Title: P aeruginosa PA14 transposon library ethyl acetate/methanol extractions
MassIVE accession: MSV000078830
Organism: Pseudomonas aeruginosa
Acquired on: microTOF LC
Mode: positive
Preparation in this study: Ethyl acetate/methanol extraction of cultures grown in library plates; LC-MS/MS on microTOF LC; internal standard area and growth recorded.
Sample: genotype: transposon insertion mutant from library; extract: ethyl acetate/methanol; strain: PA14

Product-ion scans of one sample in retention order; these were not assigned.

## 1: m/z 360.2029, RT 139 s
70.066 159
86.098 73
115.088 61
116.074 65
120.084 282
140.082 61
167.085 69
181.101 59
195.120 61
197.131 71
201.118 98
209.099 63
212.078 61
217.138 169
218.135 61
229.158 999
230.153 257
247.112 150
264.138 102
308.055 69
336.177 67
342.187 65

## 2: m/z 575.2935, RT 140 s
70.069 181
120.081 279
126.057 84
157.065 72
195.113 119
198.123 92
216.098 154
217.133 671
218.136 74
226.119 294
227.122 47
234.110 238
245.130 390
246.137 105
314.134 99
323.175 61
331.162 467
332.165 101
341.181 64
428.213 999
429.219 161
575.296 52

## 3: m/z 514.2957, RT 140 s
70.066 103
86.098 116
130.054 93
155.082 327
159.082 93
169.135 288
187.072 195
197.135 168
215.142 101
226.122 212
229.156 94
243.138 153
261.148 180
284.125 999
302.135 125
318.166 167
355.190 147
383.191 145
397.206 88
415.222 692
416.213 226
419.193 108

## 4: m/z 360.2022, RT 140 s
70.066 68
86.098 37
104.056 66
120.083 61
153.093 31
181.100 119
183.147 61
201.105 51
217.133 66
229.155 999
230.163 140
312.194 59

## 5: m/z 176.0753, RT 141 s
91.052 40
117.056 33
118.067 48
120.045 37
130.067 179
131.068 41
146.066 47
158.060 125
159.068 999
160.076 123
176.073 163

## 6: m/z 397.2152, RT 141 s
70.067 190
72.083 82
84.040 59
110.070 86
111.073 57
120.087 63
142.103 68
143.123 149
153.136 74
155.088 61
183.153 88
184.150 59
205.073 57
217.122 122
229.156 999
248.102 56
249.107 68
266.130 195
281.043 59
296.300 59
355.652 82
363.180 99

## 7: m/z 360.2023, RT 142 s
70.064 108
104.053 91
181.097 38
183.150 55
184.150 31
201.107 63
217.136 32
229.157 999
230.159 132
263.144 49
312.197 36

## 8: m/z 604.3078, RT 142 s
70.067 117
116.074 76
136.077 326
169.134 579
170.139 96
197.133 410
198.132 124
227.105 714
233.132 472
245.116 124
261.125 900
262.127 129
298.177 96
326.172 999
327.177 210
342.183 99
360.196 246
361.197 111
441.236 320
461.238 252
489.237 366
490.238 91

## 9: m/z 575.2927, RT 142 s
115.090 79
120.083 232
195.112 68
198.123 111
199.068 70
213.125 65
216.104 85
217.134 621
218.133 88
219.141 70
226.120 293
227.124 79
229.155 66
230.115 66
234.105 96
245.129 631
323.168 89
331.165 553
332.170 97
428.213 999
429.215 189
430.226 107

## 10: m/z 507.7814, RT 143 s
70.068 240
110.075 416
155.093 205
181.096 205
191.080 211
208.112 237
217.119 999
246.127 224
249.117 179
263.141 192
264.124 157
266.129 275
300.140 279
314.168 442
345.167 230
346.148 346
363.182 163
407.232 170
474.217 227
475.201 230
476.264 176
491.232 163

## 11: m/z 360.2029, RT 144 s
70.067 106
104.055 86
120.085 44
181.099 56
183.155 71
201.101 32
229.158 999
230.159 157
312.193 36

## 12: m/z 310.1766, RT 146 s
70.067 375
84.082 202
85.090 61
87.029 54
104.053 114
120.085 604
125.073 104
129.108 68
130.088 144
135.096 53
147.116 882
179.100 60
203.116 57
209.118 70
217.135 509
218.141 99
226.156 306
227.143 117
244.169 999
245.151 122
300.172 165
301.175 57

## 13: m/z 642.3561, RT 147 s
86.100 100
115.088 165
183.118 104
198.126 416
226.123 999
227.124 146
230.117 160
241.088 142
244.126 167
247.127 95
258.110 111
312.164 109
314.171 147
355.164 692
356.160 98
357.172 270
375.191 114
455.214 320
472.245 844
473.238 372
474.247 95
525.262 93

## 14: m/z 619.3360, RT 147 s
85.049 110
120.084 145
147.116 102
155.083 125
179.109 95
201.105 209
217.128 197
226.158 184
229.104 262
230.117 125
244.167 999
245.167 150
252.074 95
325.133 142
328.172 122
329.187 120
339.200 95
376.166 481
377.172 100
391.238 202
407.195 102
488.281 140

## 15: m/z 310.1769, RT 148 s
70.066 174
86.098 35
93.070 44
104.054 138
116.075 46
120.083 318
125.075 38
126.073 45
129.105 69
130.086 188
137.021 43
147.113 250
183.097 59
201.107 44
217.137 489
218.144 47
226.153 108
227.144 64
244.167 999
245.161 211
246.173 49
300.176 102

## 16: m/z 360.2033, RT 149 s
86.096 124
120.084 175
130.098 85
132.097 78
140.112 68
155.051 68
183.112 83
184.081 83
201.136 143
202.099 92
207.113 90
208.105 87
212.093 102
213.128 226
217.132 289
229.156 999
230.160 148
247.129 70
263.136 75
306.145 73
309.208 78
345.224 75

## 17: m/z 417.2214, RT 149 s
70.063 80
87.035 36
116.072 90
120.081 205
123.121 37
127.090 654
131.045 39
155.083 999
156.086 104
177.107 50
202.107 143
213.080 52
217.135 92
226.162 39
229.162 58
232.173 37
244.167 54
245.135 55
263.141 169
274.057 55
286.163 40
329.688 41

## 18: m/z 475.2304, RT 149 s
70.061 40
104.057 56
154.053 79
171.076 283
183.149 56
201.072 31
219.082 200
229.157 999
230.157 114

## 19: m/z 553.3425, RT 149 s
86.097 50
167.081 58
183.151 136
184.110 151
195.079 73
211.147 222
212.105 339
213.118 105
229.158 999
230.158 182
244.136 149
245.118 152
267.136 140
308.173 91
309.146 210
314.182 56
325.186 217
326.182 136
343.197 137
423.217 56
440.246 198
441.245 100

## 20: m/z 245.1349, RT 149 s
70.063 68
80.046 63
98.060 345
115.081 59
120.087 256
126.039 63
133.059 59
137.073 48
143.062 55
149.078 48
153.077 39
154.075 999
155.083 59
158.065 42
159.069 44
172.015 53
172.113 144
173.120 46
201.095 52
203.115 39
217.127 53

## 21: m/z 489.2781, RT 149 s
70.067 66
86.092 66
98.060 69
136.079 206
137.080 52
183.152 513
184.156 69
211.146 751
212.152 64
217.131 67
233.129 999
234.135 149
245.127 398
246.143 51
261.127 459
262.113 49
263.142 208
279.136 374
356.193 48
374.217 49
376.189 130
377.201 62

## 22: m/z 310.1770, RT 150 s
70.066 304
71.072 49
84.082 244
98.060 56
104.056 194
106.051 49
120.083 488
122.097 50
130.090 125
131.083 58
147.113 459
148.114 96
181.110 48
209.130 67
217.135 355
218.140 46
226.157 115
227.139 74
244.169 999
245.143 51
300.179 101
301.174 63

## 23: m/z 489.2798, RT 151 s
70.068 120
86.096 49
98.060 85
116.073 230
136.079 339
183.151 651
184.149 58
201.130 39
211.146 752
212.147 102
217.138 51
233.131 999
234.135 85
245.127 69
261.126 740
262.124 91
263.144 221
264.142 45
279.138 437
280.138 78
374.210 63
376.187 122

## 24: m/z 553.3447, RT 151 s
70.067 47
167.083 88
183.151 113
184.112 99
195.074 85
211.147 165
212.106 565
229.157 999
230.158 117
239.142 76
267.135 44
308.166 57
309.147 169
325.190 221
326.181 75
327.175 43
343.199 93
377.215 46
422.247 40
440.251 206
441.256 52
553.340 101

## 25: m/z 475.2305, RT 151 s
70.065 85
98.022 53
104.057 75
132.105 53
147.123 103
153.068 103
154.051 49
155.077 100
159.067 71
171.078 414
185.094 71
188.089 61
195.085 53
202.045 58
212.112 64
219.087 414
220.081 59
229.158 999
230.165 127
233.106 51
244.166 75
360.203 68

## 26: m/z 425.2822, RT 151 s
70.068 136
72.083 174
110.070 87
116.073 202
130.083 91
155.154 82
169.138 647
170.139 89
180.056 103
183.148 999
185.164 157
197.129 760
198.128 115
211.146 750
212.157 155
213.164 143
215.143 673
229.158 155
243.943 82
244.164 94
289.017 96
312.191 232

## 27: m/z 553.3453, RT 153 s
70.065 37
86.099 36
167.083 53
183.151 152
184.111 105
195.079 73
211.145 156
212.105 397
213.112 34
229.157 999
230.158 182
239.141 65
267.138 73
308.162 54
309.147 167
310.155 34
325.189 194
326.179 82
327.181 32
343.202 109
440.251 217
441.257 49

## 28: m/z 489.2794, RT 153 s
70.067 96
86.098 112
116.076 260
136.076 536
147.078 75
183.150 702
201.123 139
211.148 705
212.147 131
229.155 203
233.132 999
234.134 130
235.129 80
244.130 92
245.132 330
261.125 731
262.125 125
263.140 313
279.138 464
374.204 112
376.188 250
377.196 91

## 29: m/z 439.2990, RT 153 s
70.068 105
86.097 59
98.060 68
126.057 55
167.119 33
183.151 364
184.152 65
195.120 60
211.147 402
212.152 58
229.157 999
230.158 91
326.209 603
327.211 118

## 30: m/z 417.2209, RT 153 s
70.067 106
116.070 154
120.083 260
127.090 690
128.092 203
145.105 66
155.085 999
156.085 194
201.167 78
212.161 71
217.137 187
218.126 73
233.097 125
238.106 66
263.159 78
264.145 64
274.162 94
303.164 66
326.105 85
360.198 66
370.173 111
382.214 80
